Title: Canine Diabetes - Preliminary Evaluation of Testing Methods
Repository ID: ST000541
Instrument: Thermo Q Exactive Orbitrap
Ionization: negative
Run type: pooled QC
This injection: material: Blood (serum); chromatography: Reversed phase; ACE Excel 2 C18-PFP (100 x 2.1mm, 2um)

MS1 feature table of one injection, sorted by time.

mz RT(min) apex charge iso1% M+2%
273.0734 0.91 2.7e5 - - -
649.0809 0.91 2.6e5 - - -
290.5617 0.91 2.5e5 - - -
245.0781 0.91 2.3e5 - - -
291.5961 0.91 1.7e5 - - -
897.2462 0.91 1.2e5 - - -
776.1566 0.91 1.2e5 - - -
645.0868 0.91 6.0e5 1 23 63
627.1372 0.91 2.3e5 - - -
913.2107 0.91 1.3e5 - - -
292.9595 0.91 1.3e5 - - -
134.9902 0.92 1.6e5 - - -
291.6123 0.92 1.0e5 - - -
157.0367 0.93 3.1e5 - - -
112.0515 0.93 2.3e5 - - -
798.1968 0.93 2.1e5 - - -
138.0560 0.93 2.7e5 - - -
97.0040 0.93 1.0e5 - - -
797.1910 0.94 1.4e5 - - -
768.2383 0.94 9.6e4 - - -
251.0968 0.94 2.1e5 - - -
196.0745 0.94 6.9e5 1 9 34
501.1929 0.94 1.7e5 - - -
474.1711 0.95 2.8e5 - - -
506.1065 0.95 1.8e5 - - -
703.2896 0.95 1.7e5 1 43 -
147.0300 0.95 9.9e4 - - -
71.0131 0.95 9.7e4 - - -
613.2937 0.95 5.0e5 1 30 -
542.1833 0.95 3.2e5 1 28 -
126.0309 0.95 2.2e5 - - -
905.3846 0.95 6.0e5 1 35 15
766.2603 0.95 3.4e5 1 33 -
927.3645 0.95 1.3e5 1 41 -
806.1932 0.96 1.1e5 - - -
155.0461 0.96 2.6e5 - - -
782.2272 0.96 1.4e5 - - -
564.1659 0.96 1.1e5 - - -
194.0488 0.96 9.6e4 - - -
89.0239 0.97 2.6e5 - - -
